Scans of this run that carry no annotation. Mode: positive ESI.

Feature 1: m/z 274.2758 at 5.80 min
tall: m/z 274.2733
medium: m/z 105.0338 106.0380
short: m/z 77.0390 88.0754 121.0266 131.9735 153.0161 163.8080 175.0757 175.1029 176.0273 185.0475 191.1848 199.1265 220.1265 230.9539 256.2549 257.2655 264.1388

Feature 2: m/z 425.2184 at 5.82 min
tall: m/z 161.1332 425.2230
medium: m/z 94.0411 109.0973 123.0238 133.1014 147.1147 149.1331 159.1141 175.1477 179.0655 184.0731 194.1498 215.1853 231.1535 233.1595 249.1863 255.2056 270.2333 281.1900 284.1136 315.2277 324.1995 339.2292 345.2298 351.0593 368.2165 391.6823 399.2192 403.2029 405.2171 406.1709 406.2365 409.3250 418.7480 423.3612

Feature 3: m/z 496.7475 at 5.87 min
tall: m/z 485.2436 485.7398
medium: m/z 128.0690 149.0998 185.0058 249.0263 305.0149 451.0804 476.2407 486.2381 486.7517
short: m/z 85.0263 109.0818 140.0986 149.1326 156.0796 161.0628 161.1313 164.1597 170.9943 175.1618 176.1206 189.0108 189.1255 201.0112 215.1771 219.1279 245.0357 245.1475 266.0547 444.7998 467.2673 471.8044 476.4770 477.9642 480.5021

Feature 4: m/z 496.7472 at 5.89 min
tall: m/z 485.2408 485.7400
medium: m/z 85.0282 119.0859 147.1140 244.9958 261.0217 265.0656 267.0345 274.0583 305.0134 323.0333 421.3600 451.0739 476.2291 486.2380
short: m/z 114.0787 121.0621 126.0155 139.1144 144.0770 157.0984 185.0148 188.0674 203.0295 207.0294 229.1951 231.0276 239.0247 263.0020 337.6912 346.7062 409.0789 424.3592 441.3393 477.2300

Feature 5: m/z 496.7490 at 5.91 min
tall: m/z 485.2415 485.7416
medium: m/z 157.1057 170.9975 175.1482 183.1103 187.1486 190.1699 191.1797 215.1776 249.0289 265.0558 267.0453 305.0099 451.0853 476.2490 481.3654 485.0711 485.6864 486.2403 494.3297
short: m/z 81.0679 85.0291 95.0863 129.0549 149.1003 171.0782 189.1630 190.0307 257.1494 287.1866 325.1548 439.3616 464.8972 481.3074 493.8232

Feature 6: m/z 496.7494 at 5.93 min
tall: m/z 485.2372 485.7430
medium: m/z 128.0714 144.9861 185.0108 187.1077 323.0232 395.0864 405.2726 449.2626 451.0700 476.7537 477.2389 486.2363 494.3669
short: m/z 126.0916 135.0406 138.0336 147.1205 163.1501 175.1600 182.9992 183.0264 190.9850 191.1897 229.9932 240.1125 265.0266 267.0381 297.2168 305.0229 410.1772 441.3528 463.3359 479.3256 487.6595

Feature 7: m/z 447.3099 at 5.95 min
tall: m/z 251.1765 269.1878 425.2243 425.7234 447.3135
medium: m/z 93.0684 107.0855 120.0859 121.1030 128.0596 129.0710 145.1000 152.0833 171.0530 171.1206 175.1138 183.1192 199.1456 229.8569 236.1529 237.1547 243.0199 266.1549 270.1949 289.2209 291.1551 313.2242 366.2138 368.2166 389.2151 424.4097 427.2102 429.3058 436.3083 445.2501 445.2910

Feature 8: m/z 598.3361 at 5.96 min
tall: m/z 162.0552 208.0621
medium: m/z 163.0552 190.0496 191.0531 209.0590 355.2608 457.2549 598.3445
short: m/z 133.1039 135.1136 142.0799 144.0430 147.0707 161.1325 188.0684 192.0541 192.1788 198.1433 218.8969 229.1550 337.2557 373.2714 391.2812 411.3570 441.3751 457.3683 516.3343 565.2947 566.3039 573.6598 575.2767 576.2938 580.3375 596.2885 596.5841

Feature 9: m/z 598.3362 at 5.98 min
tall: m/z 162.0550 190.0478 208.0614
medium: m/z 209.0615 457.3591 547.2865 565.3044 575.2908 596.2875 598.3390
short: m/z 81.0679 113.0278 146.0605 173.1306 202.1160 203.1880 207.1038 281.1883 335.0916 335.6992 355.2731 373.2741 374.2767 375.3266 421.3510 457.2591 485.2073 492.2518 529.2880 555.9756 556.3738 576.3155 582.3339 592.0211 593.2830 595.2888

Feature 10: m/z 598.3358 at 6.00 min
tall: m/z 162.0538 208.0606
medium: m/z 180.0997 190.0471 575.2929 577.3372 595.3396 596.1619
short: m/z 79.0555 101.0602 103.8780 145.1022 146.0610 149.1351 163.0539 177.0529 210.1212 215.1436 266.1086 276.1334 355.2631 366.8541 454.7125 457.2468 457.3623 464.1852 477.2299 482.3402 553.7264 566.6068 576.2898 577.3004 579.3303 589.2647 596.3118 598.3346

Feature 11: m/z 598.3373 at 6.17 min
tall: m/z 162.0554 208.0592 575.2878
medium: m/z 144.0434 190.0522 209.0610 355.2563 529.2886 576.2853
short: m/z 116.0559 126.1147 135.1267 163.0586 164.0543 210.0622 233.0711 253.0867 254.2036 312.1548 375.6963 416.1821 427.3606 491.2104 493.2861 504.3184 539.2476 545.3078 547.2936 565.3103 566.3135 577.2987 580.3347 593.2933 595.3495 596.3111 596.3560

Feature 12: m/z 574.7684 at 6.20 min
tall: m/z 481.0872 563.2618 563.7645
medium: m/z 121.1012 279.0392 482.0922 554.2534 564.2658
short: m/z 109.1010 125.0991 161.1300 187.1467 194.9980 201.1627 203.0223 212.0488 217.1971 219.0201 247.0962 261.0329 280.0395 280.0624 347.0689 353.0383 405.3552 425.0882 481.0081 483.1099 554.7549 555.2515 557.2606 558.3348 564.7623 565.2590 567.3882 572.7724

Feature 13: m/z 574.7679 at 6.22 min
tall: m/z 481.0835 563.2610 563.7660
medium: m/z 127.0351 219.0126 279.0368 482.0946 554.2531 554.7613 564.2688
short: m/z 93.0687 106.0746 119.0842 132.0604 143.0034 172.9801 195.0399 213.0045 214.0455 253.0491 261.0254 335.0235 355.2551 383.0921 388.8323 423.3909 425.0916 495.0870 499.0985 537.2620 555.7535 559.1115 564.7628 565.2613 572.3200 574.7734

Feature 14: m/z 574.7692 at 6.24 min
tall: m/z 563.2619 563.7612
medium: m/z 425.0912 481.0829 554.2494 554.7698 564.2624
short: m/z 132.0616 163.1121 163.1481 185.0146 189.0072 203.0281 203.1768 237.0319 261.0200 279.0384 280.9382 287.0802 293.0967 321.0518 383.0887 423.3659 466.8009 482.0676 494.3515 496.7505 533.6656 538.1025 543.3148 563.4792 564.7637 572.2535 572.3516 572.4241 573.2615

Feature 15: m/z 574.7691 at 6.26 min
tall: m/z 481.0846 563.2646 563.7639
medium: m/z 127.0371 141.0204 149.1334 189.0071 279.0404 427.3610 467.1060 555.7661 563.1906 564.2598
short: m/z 133.1015 158.9948 175.1545 189.1757 219.0157 229.1914 237.0310 238.0106 261.0296 337.0361 366.3460 467.2632 482.1138 526.2128 530.7630 543.9255 546.2818 551.6130 553.3508 555.1080 563.3972 564.4556 564.7526

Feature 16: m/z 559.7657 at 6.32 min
tall: m/z 548.2545 548.7640
medium: m/z 127.0359 249.0319 305.0193 451.0783 549.2629 550.2552
short: m/z 97.1004 116.0713 140.9892 149.1349 155.0998 173.9476 175.1474 184.0766 185.0170 217.1624 269.2227 274.0764 285.2353 321.6921 359.0656 365.0428 395.0776 409.0697 453.0773 473.7618 482.7565 490.1208 539.1383 539.2570 539.7406 541.3472 550.7611 557.3088

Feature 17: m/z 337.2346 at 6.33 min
tall: m/z 337.2343
medium: m/z 79.0214 121.1016 151.0002 173.1055 201.1331 202.0146 215.1293 218.0346 227.1050 233.1669 247.1385 260.1177 265.1432 273.3183 288.1541 298.1174 311.1794 314.6808 327.7470 330.7005 335.1438 335.1797 335.2169 335.2531
short: m/z 192.0405 195.1483 203.1328 217.0814 227.0566 227.0842 230.0860 277.2918 282.1025 283.1543 333.1606

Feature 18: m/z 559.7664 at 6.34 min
tall: m/z 548.2574
medium: m/z 127.0335 170.9953 249.0288 451.0780 539.2482 548.7578
short: m/z 119.0874 123.1175 128.0421 133.1035 135.1228 161.1347 175.1448 201.0099 203.1205 203.1811 205.1926 217.1962 231.0143 283.2289 285.2394 317.0565 323.0232 355.2499 365.0345 409.0729 452.0777 510.0144 511.0905 539.4899 539.7627 547.2859 549.2635 549.7487 550.2577

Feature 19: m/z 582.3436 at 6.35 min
tall: m/z 146.0598 192.0660
medium: m/z 152.0507 174.0512 293.2116 324.2862 539.2485 548.2500 573.5711 579.3477 580.3531
short: m/z 85.0286 101.0627 147.0629 184.0423 193.0102 193.0678 205.1786 215.1375 260.1711 305.9887 312.2888 338.2541 345.1950 345.2788 355.7479 383.0485 446.2256 451.0723 479.7710 515.2711 535.3120 549.2704 554.8384 564.3255 567.3339

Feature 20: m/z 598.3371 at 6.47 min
tall: m/z 162.0539 208.0609
medium: m/z 190.0500 209.0630 355.2654 356.2660 577.3363 580.3267
short: m/z 135.1138 144.0520 166.0390 179.1064 193.0849 199.1494 201.1060 201.1702 205.1898 225.1227 335.2550 336.2653 348.6646 355.2349 373.2612 529.3106 537.7639 541.2988 562.3211 573.2725 575.3117 578.3304 581.3499 589.0320 591.2917 595.2612 595.3385 598.3414

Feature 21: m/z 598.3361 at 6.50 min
tall: m/z 162.0567 208.0604
medium: m/z 190.0460 259.1708 355.2675 356.2758 575.3141
short: m/z 87.0431 95.0863 101.0693 119.0853 130.0047 161.1298 185.1296 189.1627 201.1583 225.1332 264.0544 297.2349 299.1246 366.2997 373.2360 393.2715 411.2129 507.5871 513.2784 529.3196 547.3220 575.2265 576.3224 577.3561 580.2787 592.2795 593.3415 595.2435 596.1916

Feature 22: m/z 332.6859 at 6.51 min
tall: m/z 240.1457 262.1427 271.1447 280.1521 321.1801
medium: m/z 120.9326 121.1012 123.1194 131.0863 133.0821 151.0723 154.0673 163.1420 189.1758 196.1113 201.1923 215.1813 218.1488 227.1557 235.1529 239.1417 249.1494 252.0228 253.1386 259.0651 261.1608 263.1545 280.1159 281.1417 289.1535 291.1583 296.2579 301.1645 308.1571 312.6906 327.1798

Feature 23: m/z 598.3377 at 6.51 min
tall: m/z 162.0547 208.0598 355.2623
medium: m/z 190.0489 356.2653 575.3164
short: m/z 111.9812 158.0502 163.0103 163.0580 185.1299 191.0548 199.1505 209.0621 209.1299 210.0721 213.1613 245.1552 256.0554 288.2961 299.2578 335.2534 339.1936 355.1245 357.2768 367.2144 439.0777 457.3391 461.3626 503.0411 559.3007 563.3373 566.3375 580.3201 581.3765 596.2638

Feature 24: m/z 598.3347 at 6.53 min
tall: m/z 162.0554 208.0596
medium: m/z 190.0467 209.0609 355.2636 575.3248 580.3268
short: m/z 119.0832 129.0984 134.0580 137.0616 147.1202 159.1221 163.0594 165.1315 176.0896 185.1323 191.0593 223.0718 227.1789 229.1452 254.1935 315.0247 348.1374 356.2559 373.2729 554.2979 562.3149 563.3167 564.3359 576.3297 577.3235 581.3259 582.3859 583.3259 598.3287

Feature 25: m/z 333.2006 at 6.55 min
tall: m/z 151.0762 240.1429 271.1451 333.2032
medium: m/z 107.0864 114.0675 121.0636 135.0445 172.1210 173.1254 189.1637 189.9418 195.1479 201.1608 207.1026 218.1534 227.0592 227.1645 230.1289 236.1684 249.1517 254.1104 259.1737 262.1363 269.1511 271.1028 272.1527 277.1400 280.1472 284.1245 284.1737 301.1737 306.9958 311.6842 321.6779 331.2412

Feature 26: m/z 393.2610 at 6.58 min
tall: m/z 391.2427 393.2633
medium: m/z 149.0252 277.1199 346.3266 391.1728
short: m/z 81.0703 115.0480 123.1155 138.9264 162.0655 207.1399 209.1306 216.1830 227.1179 231.0908 232.1152 269.0584 277.2560 280.2953 283.6937 291.2331 300.2569 318.1798 339.2098 344.1848 347.3279 349.2686 351.1883 355.1204 369.1981 375.2559 377.3568 384.2143 385.1544 387.1923

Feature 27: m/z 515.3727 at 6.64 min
tall: m/z 184.0725
medium: m/z 437.3440 497.3652 513.3209 515.3730
short: m/z 86.0963 109.1002 119.0846 124.0409 125.0017 133.0987 140.0643 145.0998 149.1312 159.1170 161.1394 163.1512 173.1261 175.1492 185.0759 189.1577 193.1590 201.1759 215.1792 243.1735 255.1702 289.2133 347.2273 353.2846 419.3317 438.3500 479.3479 485.3660 498.3659 500.3145 512.3037

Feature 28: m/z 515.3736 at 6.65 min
tall: m/z 124.0379 184.0722
medium: m/z 95.0839 125.0030 147.1146 437.3438 438.3503 497.3640 513.3126
short: m/z 93.0721 107.0837 109.0967 121.0959 125.0421 127.0815 135.1180 136.0801 148.1249 149.1329 161.1259 166.0645 173.1292 176.1514 189.1633 193.1583 199.1558 213.1368 235.0466 237.1636 251.1800 274.1605 335.2722 420.3304 435.1907 455.3413 457.3849

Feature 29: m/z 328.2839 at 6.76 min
tall: m/z 328.2862
medium: m/z 303.1815
short: m/z 84.0816 93.0717 118.9237 123.1150 136.9278 149.0750 151.0274 156.9744 185.0954 189.1676 203.0267 205.0982 218.0848 219.0560 228.1321 233.9259 238.0609 241.9741 245.2213 247.2311 248.0902 263.2297 272.1501 280.2673 281.2726 282.1683 292.2367 297.1179 299.2749 306.1688 307.1624 309.3166 310.3170 316.1642

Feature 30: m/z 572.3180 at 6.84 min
tall: m/z 176.0907 299.2581 518.2912 572.3176
medium: m/z 82.0619 84.0835 86.0969 122.0587 158.0787 158.9857 184.0820 201.1648 222.2195 229.1196 274.0686 294.1111 297.1013 299.1428 321.6775 349.2017 387.2161 440.3441 519.2927 536.3031 552.4164 554.3088 569.2830 570.2753 570.3541 570.3914 570.4643
short: m/z 164.1156 303.0800 342.3079 398.1966 528.2974

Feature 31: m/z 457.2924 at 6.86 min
tall: m/z 457.2936
medium: m/z 133.0986 187.1456 199.1546 201.1614 203.1801 221.1543 233.1544 285.2462 411.0070 439.3668 441.3335 442.3416 454.3343 455.3234
short: m/z 88.0409 107.0833 119.0870 159.0819 177.1623 184.0780 189.1623 191.1806 205.1659 207.1916 247.1580 299.1390 315.9674 382.9506 395.0170 421.3528 437.2860 439.3191 440.3213 443.3450 455.2617

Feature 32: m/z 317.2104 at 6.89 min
tall: m/z 317.2118
medium: m/z 97.9900 99.0766 140.0702 225.1652 277.0901 306.1977
short: m/z 84.0816 111.0812 117.0749 124.1148 133.0647 149.0933 149.1234 153.1283 155.0863 158.0739 172.9509 173.1321 185.1351 188.8867 190.9679 191.1844 196.1030 201.0739 211.1569 213.0576 217.0710 248.1770 271.2088 274.1497 284.1614 298.2660 298.9851 302.2111 304.1709

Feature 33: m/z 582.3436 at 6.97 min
tall: m/z 146.0603 192.0653
medium: m/z 174.0544 193.0687 355.2616 356.2676
short: m/z 97.0656 118.0906 128.0501 147.0612 149.1314 151.0581 155.0069 159.1180 172.9850 192.0144 199.1507 299.2623 322.1717 337.2718 349.1852 355.2283 357.2716 373.2423 409.2950 451.2899 461.7557 468.7848 528.3097 530.2833 535.4146 559.2543 561.3007 564.3304 579.3123 582.3390

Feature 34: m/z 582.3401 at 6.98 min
tall: m/z 146.0587 192.0653
medium: m/z 174.0544 188.1059 193.0686 355.2644 356.2750
short: m/z 129.0578 147.1163 163.1341 184.0780 185.1016 192.0107 295.2318 299.2531 315.0636 331.1541 333.8212 337.2114 354.7320 355.2282 357.0907 373.2822 391.3199 500.3116 515.3021 530.2823 543.2998 546.3235 547.2755 561.3072 564.3190 564.3565 566.3789 579.3017 582.3487

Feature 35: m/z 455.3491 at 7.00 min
tall: m/z 135.1152 437.3397 455.3520
medium: m/z 81.0686 95.0841 119.0843 121.1014 131.0845 133.1015 137.0481 159.1174 161.1304 171.1185 175.1514 184.0728 187.1491 201.1660 207.1754 213.1692 215.1818 219.1729 229.1612 261.1845 262.1935 271.2084 289.2202 299.2015 419.3212 423.3358 438.3468 453.2766 453.3196
short: m/z 173.1337 193.1603 243.1725 409.3546

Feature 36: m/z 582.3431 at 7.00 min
tall: m/z 146.0610 192.0645
medium: m/z 128.0500 174.0549 203.1291 337.2597 355.2668 356.2709
short: m/z 91.0496 119.0862 127.0426 136.0731 146.0396 153.0915 155.0093 173.0249 188.0958 192.0379 298.2681 336.1614 341.1670 347.1673 359.1874 374.2199 374.2729 393.1462 533.3097 540.7707 543.3345 547.3350 551.3123 561.3082 579.2740 579.3562 580.3338 580.8195

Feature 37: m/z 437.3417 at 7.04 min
tall: m/z 299.2580 437.3416
medium: m/z 203.1781 422.2683
short: m/z 93.0708 109.1009 119.0832 121.1017 135.1166 136.9343 149.1361 159.1198 161.1299 175.1386 177.1604 191.1773 199.1506 201.1632 205.1925 216.0653 217.1622 219.1729 222.2104 231.1758 243.1742 243.2359 247.1669 257.1899 268.2631 300.2639 379.2253 407.3385 418.2104 419.3349 422.3327 423.3257

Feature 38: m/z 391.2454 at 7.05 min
tall: m/z 391.2448
short: m/z 93.0696 121.0985 123.1142 149.0288 149.1309 165.0910 174.0921 175.1111 176.0828 177.1606 187.1565 206.0627 208.9320 214.0233 221.1249 227.1696 255.1308 259.1762 291.1955 329.1786 335.6816 337.1172 338.1960 342.8994 346.1511 347.1942 354.3094 356.7073 367.7122 369.2144 371.2096 373.2229 389.1784 389.2433 389.2674

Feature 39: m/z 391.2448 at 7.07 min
tall: m/z 391.2449
short: m/z 97.0984 100.9683 110.0548 114.0650 123.1169 132.0693 144.0917 146.9973 149.0228 165.0935 185.0574 207.1090 216.1424 226.0870 231.0608 233.9977 235.0149 240.1418 271.1410 281.7978 338.2257 343.2582 347.1996 354.3031 357.2358 358.7067 359.2065 366.2303 369.2098 371.7117 377.3173 387.2463 388.1993 389.2213 389.2692

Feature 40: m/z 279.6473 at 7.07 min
tall: m/z 184.0743 240.0981
medium: m/z 104.1039 118.9204 124.9990 131.0844 136.9306 180.9592 181.0208 190.9646 198.9675 205.0884 206.0818 216.9789 228.1425 241.0979 241.2773 262.2544
short: m/z 81.0708 83.0495 95.0483 96.0864 123.9808 143.0038 147.0460 149.0091 149.1332 179.9740 197.9864 219.1705 235.1030 267.0794

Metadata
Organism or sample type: Mus musculus
Acquired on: maXis
Study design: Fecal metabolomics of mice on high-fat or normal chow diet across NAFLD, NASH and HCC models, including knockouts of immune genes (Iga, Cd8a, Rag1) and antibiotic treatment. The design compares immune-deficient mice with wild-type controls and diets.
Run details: extract: ethanol-water (9:1); time: 2-3 months; antibiotics: none; health: TGFbRflox/flox; treatment: normal chow diet; strain: FVB; method: reverse phase C18, ESI positive, maXis Impact HD; material: feces
Dataset: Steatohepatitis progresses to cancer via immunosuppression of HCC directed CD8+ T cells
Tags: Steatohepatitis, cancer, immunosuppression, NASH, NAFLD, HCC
